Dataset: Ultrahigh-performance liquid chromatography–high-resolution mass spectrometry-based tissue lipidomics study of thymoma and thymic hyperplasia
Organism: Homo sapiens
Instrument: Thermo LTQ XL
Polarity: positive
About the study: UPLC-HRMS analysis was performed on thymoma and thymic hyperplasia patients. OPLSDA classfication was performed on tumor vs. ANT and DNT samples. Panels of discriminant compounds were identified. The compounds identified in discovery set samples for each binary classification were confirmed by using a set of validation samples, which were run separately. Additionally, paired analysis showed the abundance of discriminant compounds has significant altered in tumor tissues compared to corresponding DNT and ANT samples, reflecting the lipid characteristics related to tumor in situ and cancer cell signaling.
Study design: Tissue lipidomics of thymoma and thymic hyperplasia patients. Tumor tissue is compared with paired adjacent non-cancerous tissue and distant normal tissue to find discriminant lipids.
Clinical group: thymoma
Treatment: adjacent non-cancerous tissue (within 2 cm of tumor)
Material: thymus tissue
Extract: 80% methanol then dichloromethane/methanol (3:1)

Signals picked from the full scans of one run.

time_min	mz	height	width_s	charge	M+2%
15.64	744.650	2.3e4	12	1	8
15.64	791.692	1.3e4	16	1	-
15.64	632.631	8.1e3	6	1	-
15.64	911.728	7.8e3	9	1	-
15.64	198.672	6.9e3	26	-	-
15.64	665.689	6.5e3	5	1	-
15.64	978.828	5.9e3	17	1	-
15.64	898.721	4.5e3	13	1	-
15.66	699.593	2.0e4	13	1	-
15.66	103.869	9.3e3	6	-	-
15.66	196.782	8.7e3	14	-	-
15.66	880.757	8.0e3	13	-	-
15.66	176.106	3.8e3	13	-	-
15.66	927.702	3.7e3	10	1	-
15.66	936.762	3.7e3	10	-	-
15.66	775.661	3.5e3	20	-	-
15.66	586.589	3.4e3	6	-	-
15.67	830.660	1.4e4	6	1	-
15.67	881.760	7.8e3	8	-	-
15.67	824.730	6.1e3	13	1	-
15.67	187.126	5.9e3	76	-	-
15.67	986.833	5.6e3	16	1	-
15.67	937.745	5.4e3	9	1	-
15.67	678.673	4.6e3	6	-	-
15.67	902.777	4.1e3	18	-	-
15.67	374.361	3.4e3	60	-	-
15.69	842.720	1.7e4	8	-	-
15.69	895.735	1.0e4	13	1	-
15.69	325.219	9.2e3	65	-	-
15.69	698.626	5.4e3	18	-	-
15.69	947.831	4.0e3	8	-	-
15.69	389.396	3.7e3	10	-	-
15.69	112.075	3.5e3	24	-	-
15.69	797.703	3.3e3	26	-	-
15.69	828.689	3.3e3	26	-	-
15.71	790.689	2.8e4	16	-	-
15.71	814.689	1.4e4	9	-	-
15.71	763.661	1.0e4	16	-	-
15.73	760.860	6.1e3	10	1	-
15.73	894.798	5.0e3	19	-	-
15.74	864.763	1.9e4	22	1	-
15.74	724.642	1.1e4	17	1	-
15.74	143.154	9.6e3	31	-	-
15.74	743.615	5.4e3	29	1	-
15.74	921.818	5.3e3	8	-	-
15.74	104.982	4.9e3	6	-	-
15.74	921.749	4.8e3	9	1	-
15.74	855.734	3.8e3	11	-	-
15.76	101.868	1.9e4	11	3	-
15.76	101.979	9.4e3	8	-	-
15.76	893.717	7.9e3	10	-	-
15.76	589.608	3.3e3	5	-	-
15.78	588.606	5.0e3	7	-	-
15.78	872.736	4.4e3	7	-	-
15.78	904.792	4.2e3	28	-	-
15.78	167.012	3.9e3	13	-	-
15.79	750.658	1.6e4	14	1	-
15.79	652.658	6.9e3	7	1	-
15.79	265.195	6.3e3	93	-	-
15.81	840.705	8.6e3	15	1	-
15.81	970.840	8.6e3	17	1	-
15.81	868.736	8.5e3	11	-	-
15.81	894.719	6.2e3	11	-	-
15.81	992.824	4.7e3	14	1	-
15.81	845.745	4.5e3	6	1	-
15.81	919.733	4.4e3	15	-	-
15.83	889.767	5.6e4	12	-	-
15.83	866.720	6.9e3	20	-	-
15.83	832.713	5.5e3	8	-	-
15.83	664.658	4.3e3	14	1	-
15.83	854.706	4.0e3	18	-	-
15.83	876.761	3.8e3	31	-	-
15.83	696.685	3.4e3	21	-	-
15.85	920.766	2.2e4	7	1	-
15.85	858.729	5.1e3	8	1	-
15.85	531.348	5.0e3	75	-	-
15.86	892.736	2.5e4	7	1	-
15.86	948.339	2.2e4	7	1	62
15.86	102.258	1.3e4	5	-	-
15.86	102.369	9.9e3	4	-	-
15.86	802.688	7.0e3	22	1	-
15.86	850.746	4.5e3	54	-	-
15.86	970.781	3.7e3	5	1	-
15.88	776.673	8.6e3	21	1	-
15.88	198.673	5.5e3	34	-	-
15.88	871.734	5.2e3	15	-	-
15.88	942.750	4.4e3	4	-	-
15.90	117.479	5.2e4	5	-	-
15.90	894.810	1.0e4	17	-	-
15.90	1105.302	8.8e3	6	1	92
15.92	892.794	3.8e4	28	-	-
15.92	921.828	2.4e4	16	1	-
15.92	866.778	7.9e3	21	1	-
15.92	120.371	7.5e3	4	-	-
15.92	1110.356	7.4e3	4	1	66
15.92	948.846	7.2e3	20	-	-
15.92	1055.349	7.0e3	6	-	-
15.92	1096.319	6.7e3	6	1	47
15.92	1055.241	5.8e3	5	1	-
15.92	1095.317	5.4e3	4	-	-
